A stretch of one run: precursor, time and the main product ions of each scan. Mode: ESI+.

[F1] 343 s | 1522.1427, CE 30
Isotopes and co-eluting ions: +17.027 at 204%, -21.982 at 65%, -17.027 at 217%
81.0698 / 3
86.0965 / 10
124.9997 / 5
184.0734 / 100
185.0763 / 5
389.3041 / 4
628.5346 / 3
629.5487 / 8
746.6019 / 3
770.6089 / 10

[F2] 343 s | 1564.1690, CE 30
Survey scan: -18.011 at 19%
86.0965 / 9
124.9999 / 5
184.0733 / 100
812.6163 / 23

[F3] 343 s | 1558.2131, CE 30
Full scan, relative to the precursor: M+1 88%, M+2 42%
86.0964 / 10
124.9998 / 6
184.0733 / 100
746.6052 / 9
812.6160 / 6
1558.2091 / 5

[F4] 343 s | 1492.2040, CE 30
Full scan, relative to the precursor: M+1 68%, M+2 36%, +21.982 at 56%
86.0964 / 10
124.9999 / 4
184.0733 / 100
185.0769 / 4
746.6043 / 15
1492.2024 / 6

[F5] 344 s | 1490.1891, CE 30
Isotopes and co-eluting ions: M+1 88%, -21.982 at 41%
86.0965 / 8
125.0001 / 4
184.0733 / 100
720.5902 / 4
744.5869 / 3
746.6031 / 11
1490.1873 / 4

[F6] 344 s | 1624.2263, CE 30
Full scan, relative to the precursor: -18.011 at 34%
86.0965 / 11
125.0000 / 6
184.0734 / 100
185.0767 / 6
812.6169 / 13
813.6191 / 14

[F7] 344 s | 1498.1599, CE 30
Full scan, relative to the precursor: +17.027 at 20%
86.0965 / 7
124.9997 / 4
184.0734 / 100
603.5382 / 3
604.5382 / 6
746.6047 / 13

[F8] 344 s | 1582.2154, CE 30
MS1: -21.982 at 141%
86.0965 / 12
124.9999 / 7
184.0734 / 100
770.6057 / 10
812.6138 / 12
1582.2120 / 5

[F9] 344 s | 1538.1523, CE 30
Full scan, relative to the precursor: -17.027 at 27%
86.0964 / 8
124.9999 / 5
184.0734 / 100
812.6165 / 20

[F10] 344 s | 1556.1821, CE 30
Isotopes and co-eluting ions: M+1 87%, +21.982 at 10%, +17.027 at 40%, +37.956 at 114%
86.0965 / 10
124.9997 / 6
184.0734 / 100
304.2030 / 4
744.5861 / 4
812.6172 / 11
1556.1808 / 3

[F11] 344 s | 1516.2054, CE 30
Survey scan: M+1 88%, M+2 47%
86.0965 / 9
125.0000 / 5
184.0734 / 100
746.6055 / 12
770.6046 / 7
1516.2118 / 5

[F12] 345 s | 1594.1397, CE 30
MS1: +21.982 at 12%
81.0699 / 15
83.0855 / 5
91.0540 / 5
93.0695 / 12
95.0854 / 14
97.1010 / 4
107.0851 / 4
109.1008 / 5
119.0855 / 4
121.1012 / 6
135.1171 / 5
184.0735 / 35
266.2837 / 5
279.2681 / 4
304.2107 / 17
356.3881 / 3
363.2904 / 12
364.2607 / 40
389.3047 / 100
390.2785 / 5
611.5367 / 13
657.5800 / 19
711.0715 / 5
752.5558 / 4
805.1151 / 4
859.3361 / 3

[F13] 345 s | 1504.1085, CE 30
79.0542 / 11
81.0699 / 16
91.0541 / 6
93.0698 / 10
95.0855 / 13
105.0700 / 6
107.0854 / 8
109.1010 / 5
119.0852 / 4
121.1007 / 9
135.1166 / 6
184.0735 / 17
266.2836 / 9
279.2677 / 8
304.1981 / 7
363.2908 / 15
364.2603 / 35
389.3051 / 100
390.2765 / 8
611.5371 / 11
752.5553 / 9

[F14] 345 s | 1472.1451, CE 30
86.0965 / 7
124.9999 / 4
184.0734 / 100
304.2146 / 4
604.5369 / 4
720.5881 / 4
746.6075 / 16

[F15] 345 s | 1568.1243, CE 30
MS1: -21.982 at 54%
81.0700 / 10
83.0855 / 7
93.0700 / 10
107.0857 / 6
109.1019 / 7
121.1011 / 7
131.1397 / 6
135.1172 / 14
135.8141 / 5
170.6366 / 6
184.0736 / 100
205.1968 / 7
266.2845 / 7
304.2098 / 36
363.2890 / 87
364.2526 / 47
585.5201 / 10
586.5252 / 10
657.5825 / 11
658.5840 / 14
712.0715 / 8
1432.9753 / 7

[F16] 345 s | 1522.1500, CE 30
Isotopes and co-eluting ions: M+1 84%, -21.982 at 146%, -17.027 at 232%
86.0965 / 8
124.9999 / 5
184.0735 / 100
304.2010 / 6
389.3038 / 6
603.5302 / 6
629.5499 / 10
746.6041 / 5
769.5872 / 4
770.6102 / 15

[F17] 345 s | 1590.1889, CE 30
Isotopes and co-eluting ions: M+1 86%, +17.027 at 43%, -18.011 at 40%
86.0966 / 7
184.0734 / 100
304.2239 / 6
812.6143 / 10
838.6367 / 8

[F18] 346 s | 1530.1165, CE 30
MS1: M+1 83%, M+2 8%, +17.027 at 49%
79.0543 / 4
81.0699 / 6
86.0963 / 11
91.0540 / 5
93.0695 / 5
95.0855 / 6
126.1986 / 3
184.0733 / 100
212.2534 / 3
292.3008 / 3
304.1999 / 12
304.2333 / 3
310.6838 / 3
354.1065 / 3
363.2894 / 6
364.2597 / 14
389.3041 / 59
390.2760 / 19
402.6954 / 3
611.5386 / 4
711.0183 / 4
1088.0095 / 3
1135.9803 / 3

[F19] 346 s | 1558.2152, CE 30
86.0964 / 10
124.9999 / 5
184.0733 / 100
746.6050 / 11
812.6171 / 6
1558.2142 / 5

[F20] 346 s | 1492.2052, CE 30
86.0965 / 9
124.9999 / 6
184.0734 / 100
746.6057 / 19
1492.2047 / 6

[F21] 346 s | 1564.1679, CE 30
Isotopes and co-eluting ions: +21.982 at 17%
86.0965 / 9
125.0003 / 5
184.0734 / 100
812.6171 / 15

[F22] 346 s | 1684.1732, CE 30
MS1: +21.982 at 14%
81.0700 / 6
93.0698 / 5
95.0855 / 7
304.1961 / 6
657.5812 / 100

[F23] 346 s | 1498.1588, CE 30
86.0965 / 7
125.0000 / 4
184.0734 / 100
746.6060 / 28

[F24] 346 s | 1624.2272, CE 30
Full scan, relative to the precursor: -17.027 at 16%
86.0965 / 13
124.9999 / 7
184.0734 / 100
185.0772 / 6
304.1997 / 5
812.6172 / 12
813.6198 / 12

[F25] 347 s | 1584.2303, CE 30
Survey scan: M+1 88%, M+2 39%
86.0965 / 11
124.9999 / 6
184.0734 / 100
746.6057 / 9
838.6279 / 5
1584.2255 / 4

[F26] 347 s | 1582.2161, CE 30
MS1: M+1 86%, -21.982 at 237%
86.0965 / 11
124.9999 / 3
184.0733 / 100
304.2094 / 9
770.6047 / 12
812.6196 / 14
1582.1974 / 8

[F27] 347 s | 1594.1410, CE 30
79.0542 / 17
81.0697 / 24
83.0855 / 5
91.0539 / 5
93.0700 / 31
95.0854 / 19
105.0695 / 6
107.0856 / 10
109.1006 / 6
119.0851 / 8
121.1011 / 18
131.0848 / 5
135.1174 / 7
184.0730 / 43
185.0775 / 5
271.2418 / 7
292.3021 / 9
304.2169 / 24
363.2895 / 100
364.2603 / 22
389.3035 / 54
390.2777 / 51
403.5221 / 5
611.5393 / 28
657.5814 / 45
712.7787 / 5
752.5560 / 17
1196.8435 / 6

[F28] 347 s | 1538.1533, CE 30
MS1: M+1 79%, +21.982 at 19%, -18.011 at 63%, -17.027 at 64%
86.0964 / 11
184.0732 / 100
304.2008 / 12
712.6610 / 3
760.5882 / 3
786.5989 / 4
812.6126 / 13
911.4549 / 3

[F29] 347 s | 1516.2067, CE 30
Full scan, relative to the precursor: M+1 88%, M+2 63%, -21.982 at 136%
86.0964 / 14
124.9996 / 5
184.0733 / 100
304.2203 / 4
746.6047 / 18
770.6042 / 8
1516.2057 / 7

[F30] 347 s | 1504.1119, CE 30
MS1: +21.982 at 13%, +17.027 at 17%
79.0542 / 18
81.0698 / 20
83.0852 / 5
91.0542 / 7
93.0699 / 21
95.0854 / 24
97.0647 / 6
107.0857 / 8
109.1011 / 7
119.0858 / 5
121.1012 / 17
129.0546 / 6
135.1165 / 5
184.0732 / 21
205.1943 / 6
271.2401 / 7
292.2987 / 7
304.2248 / 15
363.2890 / 100
364.2992 / 29
389.3054 / 30
390.2705 / 49
391.2805 / 6
611.5375 / 15
612.5392 / 8
712.2493 / 6
735.0612 / 5
752.5525 / 6

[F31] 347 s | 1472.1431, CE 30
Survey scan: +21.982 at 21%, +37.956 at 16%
85.0806 / 3
86.0965 / 5
159.1983 / 3
184.0734 / 100
244.0474 / 3
304.2096 / 20
713.9293 / 8
746.5994 / 17
1069.7776 / 4

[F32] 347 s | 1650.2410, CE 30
86.0964 / 13
124.9999 / 4
184.0734 / 100
304.2155 / 11
713.6230 / 3
812.6208 / 11
838.6238 / 9
1650.2181 / 4

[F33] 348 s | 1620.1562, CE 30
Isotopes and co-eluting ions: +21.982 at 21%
70.0607 / 14
71.1905 / 14
82.9733 / 15
93.0699 / 16
97.1015 / 15
101.6418 / 14
131.3091 / 13
162.4727 / 15
164.7270 / 12
165.4413 / 16
184.0740 / 23
229.1257 / 15
250.3671 / 15
304.2089 / 71
314.8419 / 14
389.3047 / 100
390.2774 / 56
630.0183 / 15
1612.5875 / 14

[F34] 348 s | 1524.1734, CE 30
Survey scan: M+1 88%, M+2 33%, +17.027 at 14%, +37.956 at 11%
86.0963 / 9
184.0735 / 100
304.2035 / 10
746.6027 / 15
772.6157 / 8

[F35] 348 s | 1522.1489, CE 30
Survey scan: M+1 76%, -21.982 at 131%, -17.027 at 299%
86.0968 / 5
86.4366 / 5
86.6087 / 4
184.0735 / 100
304.1944 / 19
363.2874 / 6
629.5457 / 29
710.5176 / 5
713.2668 / 10
768.5834 / 7
769.5874 / 7
770.6104 / 15
816.9141 / 5
958.9654 / 6

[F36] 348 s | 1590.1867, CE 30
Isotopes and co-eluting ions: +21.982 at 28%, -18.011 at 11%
86.0965 / 8
124.9997 / 6
184.0733 / 100
304.2115 / 9
712.9504 / 3
838.6327 / 30

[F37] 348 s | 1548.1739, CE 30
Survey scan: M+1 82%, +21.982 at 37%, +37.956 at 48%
86.0965 / 5
184.0734 / 100
202.6701 / 3
253.4239 / 3
304.2182 / 8
711.0161 / 4
796.4915 / 24
1101.1997 / 3

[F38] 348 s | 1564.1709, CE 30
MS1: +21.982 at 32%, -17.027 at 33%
86.0964 / 8
184.0734 / 100
304.2261 / 7
712.3677 / 3
812.6085 / 11
813.6151 / 8

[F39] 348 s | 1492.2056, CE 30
86.0964 / 7
184.0735 / 100
746.6073 / 24
1492.1908 / 7

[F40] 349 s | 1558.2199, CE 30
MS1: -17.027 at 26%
86.0963 / 13
184.0734 / 100
185.0762 / 4
304.1890 / 3
304.2257 / 10
746.6024 / 5

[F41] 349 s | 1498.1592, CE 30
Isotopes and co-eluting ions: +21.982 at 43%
86.0963 / 3
184.0733 / 100
304.2174 / 12
746.6104 / 24

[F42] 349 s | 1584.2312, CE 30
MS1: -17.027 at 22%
86.0963 / 12
125.0001 / 5
184.0733 / 100
304.2078 / 5
746.6042 / 11
838.6233 / 6

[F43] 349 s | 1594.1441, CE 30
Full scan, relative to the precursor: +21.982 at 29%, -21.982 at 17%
79.0541 / 9
81.0700 / 10
84.9788 / 9
93.0698 / 11
95.0276 / 10
95.0857 / 13
144.9054 / 14
184.0734 / 65
247.3529 / 9
304.2201 / 49
363.2888 / 100
364.2939 / 15
390.2754 / 35
657.5833 / 15
658.5732 / 10
712.7485 / 14
1398.7681 / 10
1548.5793 / 10

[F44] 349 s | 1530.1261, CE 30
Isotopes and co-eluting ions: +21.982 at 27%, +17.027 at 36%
86.0603 / 15
91.0663 / 16
184.0739 / 100
233.9110 / 16
304.1930 / 46
363.2895 / 36
365.8324 / 19
389.3055 / 94
390.2735 / 30
391.2799 / 18

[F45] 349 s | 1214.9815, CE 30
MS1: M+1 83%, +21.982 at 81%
252.2686 / 11
264.2683 / 100
282.2793 / 12
304.2008 / 6
516.5110 / 5
534.5236 / 34

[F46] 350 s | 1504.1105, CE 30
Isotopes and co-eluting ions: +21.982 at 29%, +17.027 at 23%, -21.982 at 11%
81.0699 / 14
93.0697 / 11
95.0854 / 13
121.1010 / 15
135.6672 / 10
138.2772 / 9
146.2086 / 8
184.0736 / 37
205.1952 / 12
222.8631 / 10
271.2414 / 10
304.2109 / 57
363.2895 / 100
390.2756 / 61
611.5351 / 39
722.0984 / 12
956.7468 / 13
1419.5348 / 12

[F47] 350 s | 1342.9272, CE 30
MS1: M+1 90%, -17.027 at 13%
304.1967 / 17
304.2320 / 5
383.1416 / 5
439.2043 / 29
495.2651 / 77
551.3279 / 54
607.3893 / 61
663.4539 / 100

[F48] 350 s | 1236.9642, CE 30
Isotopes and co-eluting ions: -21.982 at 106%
304.2202 / 7
574.5167 / 55
685.4362 / 100

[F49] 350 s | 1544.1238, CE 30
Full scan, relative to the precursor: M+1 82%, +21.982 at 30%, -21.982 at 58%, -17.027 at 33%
71.3787 / 6
78.3008 / 7
80.5938 / 7
82.8088 / 7
86.0961 / 9
95.8131 / 6
108.1854 / 7
111.5143 / 6
112.4750 / 6
113.8668 / 7
184.0735 / 100
190.8806 / 8
195.6184 / 6
224.5251 / 7
304.1948 / 14
313.2744 / 41
339.2894 / 24
390.2769 / 10
428.1937 / 6
451.3723 / 8
657.5757 / 30
710.9995 / 9
850.5140 / 7
1068.6082 / 7
1106.8241 / 7
1267.1066 / 9
1510.0291 / 8

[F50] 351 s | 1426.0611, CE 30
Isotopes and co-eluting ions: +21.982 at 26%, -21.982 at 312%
81.0699 / 5
95.0856 / 5
120.9661 / 27
145.9966 / 3
164.0082 / 30
279.2672 / 6
304.1929 / 7
304.2330 / 5
540.3356 / 3
561.5201 / 5
583.5062 / 4
681.4811 / 32
712.3869 / 4
724.3873 / 4
724.5251 / 100
1084.7432 / 3
1257.3837 / 3

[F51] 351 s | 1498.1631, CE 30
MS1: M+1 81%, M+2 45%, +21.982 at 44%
81.8762 / 4
86.0962 / 4
94.0269 / 3
105.0687 / 4
184.0734 / 100
304.1998 / 13
341.7825 / 4
480.7494 / 4
481.5740 / 5
629.5389 / 4
654.5551 / 6
655.5619 / 6
711.0042 / 4
746.5009 / 8
767.5132 / 4
796.5187 / 21
796.6423 / 6

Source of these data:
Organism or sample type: Homo sapiens
Instrument: Thermo Q Exactive HF hybrid Orbitrap
Treatment: fatty acid supplementation
Mass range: highmz
Genotype: HADHA mutant
Method: reversed phase C18, positive mode
Time: 6 days
Material: iPSC-derived cardiomyocytes
Project: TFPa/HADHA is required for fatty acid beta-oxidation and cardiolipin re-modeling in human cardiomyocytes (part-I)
